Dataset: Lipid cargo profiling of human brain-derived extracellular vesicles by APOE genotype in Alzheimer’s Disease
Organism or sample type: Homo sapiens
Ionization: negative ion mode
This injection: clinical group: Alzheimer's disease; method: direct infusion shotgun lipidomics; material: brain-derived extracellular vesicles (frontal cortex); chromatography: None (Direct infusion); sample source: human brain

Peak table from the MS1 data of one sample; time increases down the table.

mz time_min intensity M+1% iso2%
573.495 1.95 3.6e4 - -
627.532 1.95 3.4e4 - -
853.848 1.95 2.7e4 - -
560.591 1.97 4.7e4 - -
680.958 1.97 3.5e4 - -
729.544 1.97 2.9e4 - -
728.906 1.97 2.9e4 - -
900.526 1.98 4.4e4 - -
843.436 1.98 3.6e4 - -
556.305 1.98 3.3e4 - -
700.485 1.98 3.1e4 - -
798.532 1.98 3.1e4 - -
744.955 1.98 2.9e4 - -
660.542 1.98 2.4e4 - -
893.433 1.99 3.1e4 - -
688.951 2.02 3.7e4 - -
724.529 2.02 3.6e4 - -
762.507 2.02 3.1e4 - -
727.529 2.02 2.9e4 - -
866.660 2.03 3.3e4 - -
918.665 2.05 1.5e5 - -
934.665 2.05 1.4e5 - -
848.654 2.05 1.4e5 - -
975.923 2.05 1.3e5 - -
856.538 2.05 1.2e5 - -
714.500 2.05 1.2e5 - -
968.946 2.05 1.2e5 - -
699.479 2.05 1.2e5 - -
560.455 2.05 1.1e5 - -
809.938 2.05 1.1e5 - -
726.946 2.05 1.1e5 - -
901.546 2.05 1.1e5 - -
808.932 2.05 1.0e5 - -
854.936 2.05 1.0e5 - -
793.440 2.05 9.9e4 - -
693.446 2.05 9.8e4 - -
776.438 2.05 9.5e4 116 -
602.529 2.05 8.9e4 - -
850.637 2.05 8.2e4 - -
628.563 2.05 8.0e4 - -
710.447 2.05 7.7e4 - -
694.475 2.05 7.5e4 - -
826.435 2.05 7.2e4 - -
720.941 2.05 7.1e4 - -
681.524 2.05 7.1e4 - -
818.629 2.05 6.9e4 - -
876.432 2.05 6.9e4 - -
858.625 2.05 6.7e4 - -
769.504 2.05 6.5e4 - -
588.957 2.05 6.5e4 - -
910.940 2.05 6.4e4 - -
620.945 2.05 6.3e4 - -
875.613 2.05 6.2e4 - -
976.425 2.05 5.9e4 - -
930.636 2.05 5.9e4 - -
769.519 2.05 5.9e4 - -
844.535 2.05 5.9e4 - -
657.506 2.05 5.9e4 - -
750.938 2.05 5.9e4 - -
703.507 2.05 5.7e4 - -
723.480 2.05 5.5e4 112 -
660.554 2.05 5.5e4 - -
691.947 2.05 5.4e4 - -
881.521 2.05 5.4e4 - -
641.351 2.05 5.3e4 - -
630.208 2.05 5.2e4 - -
661.548 2.05 5.2e4 - -
632.492 2.05 5.1e4 - -
601.461 2.05 5.0e4 - -
937.943 2.05 5.0e4 - -
599.426 2.05 5.0e4 - -
794.602 2.06 1.4e5 - -
888.568 2.06 1.4e5 - -
736.506 2.06 1.1e5 - -
821.632 2.06 1.1e5 - -
791.542 2.06 1.1e5 - -
861.663 2.06 9.6e4 - -
826.490 2.06 8.9e4 - -
752.560 2.06 8.9e4 - -
668.576 2.06 8.3e4 - -
836.620 2.06 7.3e4 - -
810.565 2.06 7.0e4 - -
726.482 2.06 6.7e4 - -
854.503 2.06 6.7e4 - -
722.512 2.06 6.5e4 - -
765.528 2.06 6.1e4 - -
850.560 2.06 6.1e4 - -
606.890 2.06 5.6e4 - -
823.566 2.06 4.7e4 - -
804.938 2.06 4.6e4 - -
652.480 2.06 4.2e4 - -
835.647 2.06 3.3e4 - -
724.948 2.07 4.0e4 - -
779.521 2.08 3.3e4 - -
798.531 2.08 3.6e4 - -
821.858 2.09 4.6e4 - -
562.588 2.09 4.3e4 - -
853.848 2.09 3.8e4 - -
710.952 2.10 3.3e4 - -
804.956 2.11 4.1e4 - -
830.521 2.12 4.2e4 - -
660.543 2.15 3.9e4 - -
767.939 2.15 6.7e4 - -
986.918 2.15 5.9e4 - -
710.448 2.15 5.8e4 - -
919.675 2.15 5.3e4 - -
926.429 2.15 4.0e4 - -
827.521 2.15 3.6e4 - -
854.502 2.17 6.9e4 - -
853.509 2.17 6.0e4 - -
876.432 2.18 4.5e4 - -
658.573 2.18 4.4e4 - -
741.473 2.18 4.4e4 - -
807.503 2.18 4.1e4 - -
653.493 2.19 4.2e4 - -
888.567 2.20 1.4e5 - -
877.674 2.20 1.2e5 - -
863.640 2.20 1.1e5 - -
910.555 2.20 1.1e5 - -
874.610 2.20 1.1e5 - -
801.549 2.20 1.1e5 - -
847.553 2.20 1.0e5 - -
843.596 2.20 9.4e4 - -
715.004 2.20 7.0e4 - -
909.931 2.20 6.4e4 - -
727.529 2.20 6.4e4 - -
822.634 2.20 5.9e4 - -
818.629 2.20 5.8e4 - -
850.524 2.20 5.7e4 - -
703.507 2.20 5.5e4 - -
881.520 2.20 5.4e4 - -
762.507 2.20 5.1e4 - -
760.551 2.20 5.1e4 - -
902.546 2.20 5.0e4 - -
900.528 2.20 4.9e4 - -
892.534 2.20 4.8e4 - -
800.934 2.20 4.7e4 - -
860.595 2.20 4.5e4 - -
798.531 2.20 4.5e4 - -
680.958 2.20 4.3e4 - -
582.284 2.20 4.3e4 - -
772.537 2.20 4.2e4 - -
812.581 2.20 4.1e4 - -
901.628 2.20 4.0e4 - -
573.485 2.21 1.3e5 - -
743.488 2.21 7.9e4 - -
860.536 2.21 5.3e4 - -
566.954 2.21 5.2e4 - -
698.973 2.21 5.0e4 - -
851.659 2.21 4.9e4 - -
823.531 2.21 4.7e4 - -
594.342 2.21 3.9e4 - -
799.565 2.21 3.7e4 - -
852.506 2.22 1.3e5 - -
685.611 2.22 8.9e4 - -
655.564 2.22 3.9e4 - -
763.570 2.22 9.8e4 - -
808.527 2.22 9.5e4 - -
657.579 2.22 6.9e4 - -
769.518 2.22 6.6e4 - -
754.576 2.22 6.0e4 - -
850.667 2.22 5.9e4 - -
781.573 2.22 5.5e4 - -
681.524 2.22 4.9e4 - -
835.647 2.22 4.6e4 - -
754.518 2.22 4.3e4 - -
753.505 2.22 4.2e4 - -
599.427 2.22 4.0e4 - -
632.493 2.22 4.0e4 - -
723.982 2.22 4.0e4 - -
627.532 2.22 3.9e4 - -
601.461 2.22 3.6e4 - -
774.965 2.22 3.4e4 - -
832.645 2.23 8.5e4 - -
737.997 2.23 8.1e4 - -
643.555 2.23 7.7e4 - -
700.486 2.23 6.3e4 - -
644.559 2.23 5.2e4 - -
834.565 2.23 5.1e4 - -
630.208 2.23 4.6e4 - -
737.511 2.23 4.0e4 - -
588.956 2.27 2.7e4 - -
720.941 2.28 4.0e4 - -
794.568 2.29 5.1e4 - -
827.494 2.29 4.0e4 - -
855.506 2.29 3.8e4 - -
562.588 2.29 3.6e4 - -
845.631 2.29 3.5e4 - -
878.668 2.30 5.0e4 - -
575.948 2.30 4.4e4 - -
624.954 2.31 4.1e4 - -
760.551 2.31 3.9e4 - -
671.595 2.31 3.3e4 - -
850.524 2.36 7.2e4 - -
768.958 2.36 5.9e4 - -
728.515 2.36 5.3e4 - -
918.544 2.36 5.1e4 - -
560.455 2.36 4.4e4 - -
937.943 2.36 4.2e4 - -
939.837 2.36 3.7e4 - -
